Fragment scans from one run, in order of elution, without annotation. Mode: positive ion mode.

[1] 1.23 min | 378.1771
105.0332:60 111.0430:42 114.0656:999 115.0705:30 130.0503:51 183.0668:117 197.1315:37 200.0694:35 200.1038:27 201.0749:28 202.0473:896 204.1014:76 210.0419:26 254.0301:25

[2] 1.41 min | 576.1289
174.0244:144 192.0319:204 210.0435:329 218.0136:205 228.0551:251 236.0224:281 254.0334:999 272.0434:251 327.1021:190 345.1111:163 371.0916:102 397.0711:327 415.0804:858 416.0826:176

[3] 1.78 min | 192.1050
69.0426:67 69.0704:65 91.0540:362 110.0711:254 123.0415:117 124.0052:73 134.0357:46 138.0658:999 142.0187:53 149.0666:51 160.0253:55 162.0537:48 164.0697:64 185.0161:49

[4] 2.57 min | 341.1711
85.0279:147 136.0748:999 137.0771:69 144.1005:67 150.0533:60 162.0542:220 163.0577:71 164.0701:240 166.0865:142 168.0658:79 180.0655:148 264.0859:131 282.0985:106 341.1676:135

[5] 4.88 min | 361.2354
85.0268:144 96.0880:58 111.0432:55 131.0849:53 145.1015:68 153.1001:54 159.1169:73 187.1124:75 359.2173:140 361.2361:999

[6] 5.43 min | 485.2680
162.1127:999 163.1163:148 190.0184:66 281.1000:50 324.1623:60 426.1935:143

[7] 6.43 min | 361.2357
226.2158:999 227.2189:152 228.2256:30 361.2340:470

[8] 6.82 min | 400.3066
89.0597:50 93.0686:35 121.0662:111 122.0717:36 165.0882:46 166.0948:37 233.1900:41 271.1554:48 283.2638:999 284.2659:222 374.9260:45

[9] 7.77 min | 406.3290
404.3288:30 406.3282:999

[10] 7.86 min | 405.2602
89.0573:169 109.1013:47 133.0850:134 151.0935:39 195.1210:260 403.2302:37 405.2612:999

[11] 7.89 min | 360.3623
89.0628:61 91.0539:445 249.1079:60 268.2990:832 269.3021:323 360.3633:999

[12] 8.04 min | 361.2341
91.0541:153 122.0553:52 268.2965:180 361.2351:999

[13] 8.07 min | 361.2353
91.0548:104 122.0577:43 268.3022:111 361.2359:999

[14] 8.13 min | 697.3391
337.0238:84 393.0856:163 394.0902:28 469.1167:32 525.1808:235 526.1826:72 581.2434:999 582.2465:300 583.2498:61 637.3052:710 638.3094:269 639.3113:44 659.2871:583 660.2907:151

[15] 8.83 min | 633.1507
223.0595:71 225.0405:50 225.0602:75 255.1211:45 285.0103:46 287.0116:80 299.0623:56 301.0603:69 355.0703:105 356.0695:69 357.0682:168 358.0665:56 373.0992:48 633.1517:999

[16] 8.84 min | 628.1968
73.0466:145 123.0415:116 223.0641:505 225.0430:298 281.0493:152 285.0112:401 286.0094:176 299.0637:517 300.0632:145 355.0689:999 356.0697:396 357.0661:220 359.0298:301 371.1012:212

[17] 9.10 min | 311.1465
309.1323:999

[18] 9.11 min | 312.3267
88.0753:102 102.0905:52 153.0894:46 221.1188:57 312.3269:999

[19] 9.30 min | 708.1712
224.0598:40 226.0456:45 286.0112:37 301.0590:48 355.0680:68 356.0706:88 357.0687:79 358.0721:55 359.0380:52 361.0292:56 362.0291:38 373.0916:37 374.1006:36 708.1729:999

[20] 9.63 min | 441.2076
89.0586:713 121.0601:543 123.0387:533 133.0871:562 195.1005:356 197.0775:290 223.0953:334 233.1859:393 237.1104:999 293.1357:327 295.1488:533 315.1838:397 325.1597:309 439.1964:330

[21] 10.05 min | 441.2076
89.0574:599 121.0629:999 123.0416:575 137.0562:377 165.0896:683 177.0879:405 181.0849:485 193.0836:603 233.1917:443 253.1010:363 315.1844:778 439.2327:386

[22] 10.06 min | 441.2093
89.0589:269 121.0627:999 123.0391:730 133.0839:390 165.0912:538 177.0888:399 179.1099:266 181.0821:384 195.0964:242 197.0764:411 209.0829:275 237.1099:352 277.2138:269 439.2322:381

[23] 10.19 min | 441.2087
89.0602:999 95.0850:358 121.0676:733 123.0416:737 123.0833:400 133.0858:932 147.0798:420 165.0927:379 209.0802:341 209.1137:720 255.1197:654 279.1208:370 295.1546:541 439.2259:608

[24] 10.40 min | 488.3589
123.0408:999 137.0947:774 165.0857:691 209.0758:586 233.1852:684 277.2134:706

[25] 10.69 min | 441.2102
89.0591:394 121.0639:999 133.0842:579 137.0602:235 165.0939:426 177.1112:241 209.0773:414 233.1891:576 235.0935:259 237.1053:364 239.1496:270 265.1400:229

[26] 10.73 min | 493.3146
123.0406:88 137.0533:55 209.0786:49 221.1119:84 277.1378:66 493.3156:999

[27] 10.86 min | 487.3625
123.0429:42 165.0914:62 233.1913:88 485.3413:46 487.3594:999

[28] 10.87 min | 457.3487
137.0543:68 197.0777:80 223.1006:53 255.1172:66 325.1587:63 457.3494:999

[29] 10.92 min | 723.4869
439.2026:94 495.2655:466 496.2696:156 551.3285:501 552.3313:195 553.3337:45 607.3914:494 608.3948:195 609.3983:46 663.4545:343 664.4579:137 685.4361:999 686.4393:350 687.4451:33

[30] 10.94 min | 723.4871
439.2036:97 495.2668:496 496.2690:147 551.3301:497 552.3329:184 553.3322:40 607.3920:395 608.3960:184 663.4555:288 664.4603:121 665.4625:37 685.4349:999 686.4390:311 687.4387:31

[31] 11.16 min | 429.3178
427.3121:100 429.3171:999

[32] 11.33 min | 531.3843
123.0382:81 137.0543:47 193.0807:62 197.0793:55 249.1478:46 277.1416:60 529.3713:52 531.3850:999

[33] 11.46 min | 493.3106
179.0645:61 267.1186:58 491.2927:59 491.3284:105 493.3123:999

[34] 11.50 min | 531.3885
123.0416:78 138.0612:49 151.0977:53 181.0829:50 528.4462:53 529.2629:53 531.3881:999

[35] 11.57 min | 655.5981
89.0581:54 123.0387:44 133.0841:67 181.0803:79 183.0627:44 209.0800:62 211.0928:44 235.1273:58 271.1133:44 653.3171:54 655.6007:999

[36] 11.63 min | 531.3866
89.0587:43 123.0387:48 193.0828:52 255.1267:49 529.3778:44 529.4632:47 531.3883:999

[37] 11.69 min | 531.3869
123.0414:83 124.0482:42 133.0880:42 209.0791:52 475.3096:48 529.4205:71 529.4686:48 531.3859:999

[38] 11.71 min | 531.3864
123.0412:119 279.1626:54 531.3885:999

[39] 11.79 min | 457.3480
123.0406:128 139.0758:54 195.1023:57 455.2254:65 457.3491:999

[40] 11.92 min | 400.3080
121.0653:999 122.0711:198 133.0863:208 147.0809:203 165.0937:385 181.0852:261 211.0893:187 234.1934:178 271.1573:399

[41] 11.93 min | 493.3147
123.0421:107 137.0583:54 171.0695:54 181.0829:59 209.0780:83 237.1518:61 318.7997:50 491.3292:57 491.3564:71 493.3163:999

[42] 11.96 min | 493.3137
89.0600:35 181.0843:49 211.0970:38 235.1302:34 381.1887:36 490.3307:32 491.3138:43 493.3151:999

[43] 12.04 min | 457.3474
123.0417:216 123.0794:65 181.0833:90 193.0858:89 197.0788:86 209.0812:137 211.0969:72 223.0960:107 267.1113:55 269.1362:82 311.1432:57 457.3520:999

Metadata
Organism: Homo sapiens
Acquired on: maXis
Study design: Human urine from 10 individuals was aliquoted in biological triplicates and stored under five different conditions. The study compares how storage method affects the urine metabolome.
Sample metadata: material: urine; treatment: flash freeze
Study: Urine Storage Study 5.16.22
